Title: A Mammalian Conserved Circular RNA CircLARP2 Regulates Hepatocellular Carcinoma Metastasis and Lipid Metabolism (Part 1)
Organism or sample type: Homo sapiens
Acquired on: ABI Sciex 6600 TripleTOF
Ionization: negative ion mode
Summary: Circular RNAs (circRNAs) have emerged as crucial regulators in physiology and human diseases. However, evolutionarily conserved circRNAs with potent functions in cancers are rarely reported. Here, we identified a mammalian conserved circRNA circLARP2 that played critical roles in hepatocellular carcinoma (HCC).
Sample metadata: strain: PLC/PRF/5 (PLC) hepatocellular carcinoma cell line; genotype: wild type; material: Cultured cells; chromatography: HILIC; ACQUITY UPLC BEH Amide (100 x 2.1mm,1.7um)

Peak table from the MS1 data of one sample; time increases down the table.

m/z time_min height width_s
217.119 4.57 8.6e3 7
343.112 4.57 5.3e3 5
72.047 4.57 1.4e3 7
371.129 4.58 7.7e3 4
74.025 4.58 7.5e3 7
336.049 4.58 3.3e3 8
98.025 4.58 2.9e3 7
72.045 4.58 2.0e3 5
395.063 4.58 1.4e3 8
268.086 4.58 1.3e3 4
152.995 4.59 4.3e3 7
100.040 4.59 3.0e3 9
321.069 4.59 1.5e3 6
484.095 4.59 1.3e3 5
283.077 4.60 4.6e3 14
328.108 4.60 2.9e3 7
306.031 4.60 2.0e3 11
246.021 4.62 2.8e3 7
415.201 4.62 1.7e3 5
157.077 4.63 1.1e3 4
260.058 4.63 1.1e3 5
206.002 4.64 3.1e3 9
215.032 4.64 1.9e3 6
233.021 4.64 1.4e3 8
357.211 4.65 1.9e3 4
207.998 4.65 1.2e3 7
250.075 4.66 1.4e3 9
249.088 4.66 1.2e3 4
248.975 4.66 1.2e3 9
281.108 4.66 1.1e3 7
158.047 4.66 1.0e3 9
144.067 4.67 3.8e3 8
724.367 4.68 1.0e3 6
272.126 4.70 5.8e3 6
245.040 4.70 2.1e3 4
181.050 4.70 1.9e3 10
305.015 4.70 1.7e3 7
121.029 4.70 1.4e3 13
318.051 4.70 1.3e3 4
76.970 4.71 1.5e3 9
231.099 4.71 1.5e3 9
142.050 4.72 2.2e3 5
218.020 4.72 1.8e3 4
138.020 4.72 1.5e3 12
248.970 4.72 1.3e3 4
337.121 4.72 1.3e3 5
237.088 4.73 1.8e3 5
154.060 4.73 1.6e3 5
882.496 4.73 1.6e3 8
174.076 4.73 1.5e3 4
233.992 4.73 1.4e3 6
261.010 4.73 1.4e3 5
353.087 4.73 1.1e3 2
414.203 4.74 5.0e3 3
327.059 4.74 4.1e3 3
299.067 4.74 2.0e3 6
165.990 4.74 1.7e3 3
350.068 4.74 1.4e3 5
513.228 4.74 1.0e3 3
230.046 4.75 5.6e3 3
330.120 4.75 3.9e3 3
313.135 4.75 2.5e3 2
210.036 4.75 1.6e3 3
351.079 4.75 1.1e3 3
318.095 4.75 1.0e3 3
260.040 4.76 4.1e3 3
453.989 4.77 8.6e3 5
551.970 4.77 6.1e3 5
228.065 4.77 5.0e3 6
356.013 4.77 4.0e3 4
747.922 4.77 2.8e3 5
424.020 4.77 1.5e3 3
114.980 4.77 1.0e3 5
238.994 4.79 6.1e3 4
441.973 4.79 4.9e3 5
649.947 4.79 3.3e3 5
201.023 4.79 2.6e3 3
490.855 4.79 2.3e3 9
344.000 4.79 2.2e3 5
651.945 4.79 1.5e3 4
312.929 4.79 1.5e3 6
132.946 4.79 1.1e3 11
426.877 4.79 1.1e3 3
336.968 4.80 9.1e3 5
686.812 4.80 8.4e3 6
882.765 4.80 7.6e3 6
434.946 4.80 6.4e3 6
61.018 4.80 6.2e3 28
310.934 4.80 5.4e3 6
506.885 4.80 4.2e3 11
539.950 4.80 3.4e3 5
1078.714 4.80 2.9e3 7
604.870 4.80 2.8e3 5
142.974 4.80 1.8e3 7
637.927 4.80 1.8e3 5
735.909 4.80 1.6e3 5
826.855 4.80 1.2e3 4
606.863 4.80 1.2e3 8
622.827 4.80 1.2e3 6
1180.686 4.80 1.1e3 4
330.901 4.80 1.0e3 3
588.836 4.81 8.0e3 5
408.908 4.81 6.2e3 11
980.748 4.81 4.0e3 6
590.832 4.81 3.8e3 3
786.788 4.81 3.8e3 9
410.913 4.81 2.2e3 5
690.811 4.81 1.9e3 5
639.926 4.81 1.8e3 4
1176.683 4.81 1.6e3 7
510.933 4.81 1.4e3 5
984.733 4.81 1.4e3 6
160.996 4.81 1.3e3 3
632.891 4.81 1.1e3 5
142.020 4.81 1.1e3 9
784.785 4.82 7.6e3 5
650.874 4.82 7.5e3 8
356.941 4.82 7.5e3 5
1136.765 4.82 4.6e3 7
1078.733 4.82 2.4e3 5
1080.723 4.82 2.2e3 5
886.764 4.82 2.1e3 7
1176.703 4.82 1.9e3 7
788.774 4.82 1.5e3 6
233.155 4.82 1.3e3 18
720.810 4.82 1.1e3 5
1038.777 4.83 8.2e3 5
454.918 4.83 8.1e3 9
156.504 4.83 7.3e3 7
748.849 4.83 7.0e3 7
1042.781 4.83 2.4e3 7
743.864 4.83 2.3e3 8
651.863 4.83 2.1e3 7
1140.760 4.83 1.8e3 9
939.826 4.83 1.8e3 5
946.803 4.83 1.2e3 7
551.898 4.84 5.5e3 8
944.803 4.84 3.8e3 8
1095.846 4.84 3.5e3 6
965.886 4.84 2.3e3 6
328.898 4.84 1.9e3 6
848.828 4.84 1.6e3 5
258.967 4.84 1.5e3 9
750.849 4.84 1.2e3 7
899.889 4.85 9.6e3 7
997.867 4.85 5.1e3 7
769.927 4.85 4.5e3 6
1039.797 4.85 3.9e3 8
1001.842 4.85 3.8e3 6
377.025 4.85 3.7e3 6
711.902 4.85 3.7e3 3
1099.825 4.85 2.5e3 5
315.094 4.85 2.4e3 6
1195.822 4.85 1.8e3 7
1193.812 4.85 1.8e3 7
847.824 4.85 1.7e3 3
1005.828 4.85 1.3e3 5
1199.788 4.85 1.3e3 2
687.968 4.85 1.2e3 3
903.871 4.86 6.0e3 7
572.983 4.86 5.6e3 7
768.931 4.86 3.8e3 7
570.015 4.86 3.7e3 7
858.972 4.86 3.6e3 3
477.000 4.86 3.0e3 6
671.950 4.86 2.9e3 5
351.844 4.86 2.8e3 9
378.020 4.86 2.4e3 6
298.153 4.86 2.0e3 8
213.384 4.86 2.0e3 4
906.859 4.86 1.8e3 6
536.034 4.86 1.7e3 5
841.849 4.86 1.7e3 7
962.917 4.86 1.5e3 6
244.058 4.86 1.4e3 8
1058.897 4.86 1.3e3 8
217.345 4.86 1.1e3 4
1065.862 4.86 1.1e3 4
673.954 4.86 1.0e3 4
1159.827 4.86 1.0e3 5
764.966 4.87 7.4e3 5
903.859 4.87 7.1e3 6
663.014 4.87 6.8e3 6
670.966 4.87 6.5e3 5
356.944 4.87 6.1e3 5
567.036 4.87 6.0e3 7
369.079 4.87 5.3e3 7
313.027 4.87 4.7e3 9
767.927 4.87 4.2e3 7
766.971 4.87 3.8e3 6
417.973 4.87 3.8e3 3
475.997 4.87 3.7e3 6
862.944 4.87 3.7e3 6
865.909 4.87 3.5e3 6
515.954 4.87 3.4e3 5
119.050 4.87 3.3e3 7
413.000 4.87 3.2e3 7
528.087 4.87 3.1e3 5
613.929 4.87 3.1e3 6
824.988 4.87 2.8e3 5
626.074 4.87 2.8e3 5
922.973 4.87 2.4e3 6
686.083 4.87 2.2e3 4
574.980 4.87 2.2e3 5
179.513 4.87 2.0e3 8
635.006 4.87 1.9e3 5
1054.924 4.87 1.8e3 5
634.005 4.87 1.6e3 4
645.892 4.87 1.6e3 5
822.027 4.87 1.5e3 8
449.512 4.87 1.4e3 6
788.051 4.87 1.3e3 4
712.894 4.87 1.1e3 3
1037.801 4.87 1.0e3 7
1103.791 4.87 1.0e3 6
928.933 4.87 1.0e3 3
512.962 4.89 9.7e3 7
571.008 4.89 6.4e3 5
369.085 4.89 5.9e3 7
622.091 4.89 3.0e3 5
710.908 4.89 2.7e3 7
963.888 4.89 2.4e3 6
809.886 4.89 2.2e3 3
960.917 4.89 2.2e3 4
115.715 4.89 1.8e3 7
1002.851 4.89 1.7e3 5
729.008 4.89 1.5e3 7
533.054 4.89 1.4e3 5
927.945 4.89 1.1e3 3
571.978 4.90 9.2e3 3
182.074 4.90 7.2e3 11
433.078 4.90 6.6e3 6
633.009 4.90 6.6e3 5
535.024 4.90 6.1e3 6
669.945 4.90 4.6e3 3
858.965 4.90 4.5e3 3
730.987 4.90 4.1e3 3
629.028 4.90 4.1e3 7
727.011 4.90 3.1e3 4
860.974 4.90 2.7e3 5
146.085 4.90 2.6e3 8
608.959 4.90 2.6e3 8
724.046 4.90 2.4e3 4
864.951 4.90 2.3e3 4
828.961 4.90 2.2e3 5
537.027 4.90 2.1e3 3
532.057 4.90 1.8e3 3
749.859 4.90 1.8e3 9
720.070 4.90 1.8e3 5
1020.950 4.90 1.7e3 3
604.862 4.90 1.6e3 4
958.943 4.90 1.5e3 5
277.178 4.90 1.4e3 6
179.508 4.90 1.4e3 7
93.035 4.90 1.4e3 5
1161.847 4.90 1.4e3 5
563.942 4.90 1.3e3 7
1004.843 4.90 1.1e3 6
1064.864 4.90 1.1e3 6
310.937 4.91 2.7e3 6
400.094 4.91 2.7e3 6
868.910 4.91 1.8e3 4
312.925 4.91 1.4e3 7
515.914 4.92 2.9e3 3
215.101 4.92 2.6e3 5
478.971 4.92 1.8e3 5
118.077 4.92 1.7e3 6
221.986 4.93 6.4e3 7
593.953 4.93 4.4e3 4
417.938 4.93 4.1e3 6
785.936 4.93 2.2e3 3
883.915 4.93 1.5e3 4
924.835 4.93 1.3e3 10
171.138 4.93 1.1e3 3
319.959 4.93 1.1e3 4
589.987 4.94 4.8e3 4
687.959 4.94 4.6e3 3
632.902 4.94 4.6e3 3
826.855 4.94 3.4e3 3
494.003 4.94 3.1e3 3
789.907 4.94 2.4e3 3
380.993 4.94 1.4e3 3
630.908 4.95 8.8e3 3
240.992 4.95 6.2e3 4
79.957 4.95 4.4e3 5
518.950 4.95 4.2e3 3
675.960 4.95 3.7e3 3
691.937 4.95 3.4e3 4
810.881 4.95 3.3e3 2
455.060 4.95 2.8e3 3
401.966 4.95 2.7e3 3
730.874 4.95 2.5e3 3
689.962 4.95 1.3e3 4
556.002 4.95 1.2e3 4
591.974 4.95 1.2e3 5
696.929 4.96 9.0e3 3
420.971 4.96 8.7e3 3
558.036 4.96 6.1e3 4
738.017 4.96 3.6e3 3
303.989 4.96 1.7e3 3
542.055 4.98 8.5e3 3
147.067 4.98 6.4e3 5
562.008 4.98 5.8e3 3
748.983 4.98 4.9e3 5
502.980 4.98 4.9e3 3
722.043 4.98 4.4e3 3
230.046 4.98 3.4e3 7
764.959 4.98 2.7e3 3
846.957 4.98 2.7e3 3
549.994 4.98 2.0e3 3
201.026 4.98 1.6e3 7
546.034 4.99 9.6e3 4
706.063 4.99 8.2e3 3
624.063 4.99 8.0e3 3
710.040 4.99 6.1e3 4
370.020 4.99 5.9e3 7
1008.969 4.99 4.1e3 3
344.073 4.99 3.6e3 3
1074.995 4.99 3.5e3 5
299.006 4.99 2.5e3 11
886.037 4.99 2.4e3 3
1016.964 4.99 2.3e3 3
242.062 4.99 2.1e3 4
157.124 4.99 1.9e3 5
466.032 4.99 1.6e3 5
638.006 4.99 1.5e3 5
992.995 5.00 7.3e3 3
788.071 5.00 6.6e3 5
918.982 5.00 6.1e3 3
836.979 5.00 5.2e3 3
367.054 5.00 4.1e3 6
613.065 5.00 3.5e3 8
381.006 5.00 2.9e3 4
792.043 5.00 2.7e3 4
426.075 5.00 2.2e3 5
212.089 5.00 1.5e3 3
508.075 5.00 1.4e3 5
99.004 5.00 1.2e3 5
694.067 5.01 9.4e3 7
345.013 5.01 7.7e3 6
733.021 5.01 7.2e3 6
458.039 5.01 6.3e3 5
978.019 5.01 5.1e3 5
754.974 5.01 4.8e3 5
1000.983 5.01 4.3e3 5
179.056 5.01 4.2e3 8
672.979 5.01 4.1e3 5
616.023 5.01 3.1e3 4
291.003 5.01 2.6e3 5
884.035 5.01 2.3e3 3
698.020 5.01 2.3e3 4
754.094 5.01 1.5e3 4
1141.033 5.02 8.2e3 7
540.041 5.02 8.1e3 6
345.017 5.02 8.1e3 6
950.060 5.02 6.4e3 5
253.116 5.02 4.2e3 6
1114.057 5.02 3.6e3 4
376.036 5.02 3.5e3 7
691.092 5.02 3.0e3 8
773.089 5.02 2.9e3 7
1116.084 5.02 2.6e3 3
940.067 5.02 1.9e3 9
630.038 5.02 1.9e3 6
1143.021 5.02 1.6e3 7
823.005 5.02 1.5e3 7
1138.019 5.02 1.3e3 5
541.036 5.02 1.2e3 8
868.063 5.03 7.2e3 8
1032.066 5.03 4.9e3 3
904.025 5.03 4.4e3 6
390.032 5.03 4.2e3 3
794.035 5.03 4.1e3 6
499.125 5.03 3.4e3 5
827.144 5.03 3.2e3 6
417.122 5.03 3.0e3 6
749.113 5.03 2.5e3 5
1060.991 5.03 1.8e3 7
1022.079 5.03 1.7e3 6
1092.038 5.03 1.7e3 14
831.115 5.03 1.4e3 3
816.010 5.03 1.2e3 5
958.048 5.04 4.2e3 7
1040.064 5.04 4.0e3 5
712.049 5.04 2.9e3 7
585.104 5.04 2.6e3 6
373.010 5.04 2.5e3 8
869.054 5.04 2.2e3 5
548.032 5.04 1.8e3 5
627.024 5.04 1.6e3 7
575.989 5.04 1.5e3 4
1033.047 5.04 1.5e3 5
1046.013 5.04 1.3e3 5
526.973 5.04 1.2e3 7
913.109 5.04 1.0e3 3
1155.117 5.04 1.0e3 3
222.325 5.05 5.4e3 7
1071.132 5.05 5.4e3 5
876.045 5.05 5.2e3 6
509.018 5.05 3.8e3 7
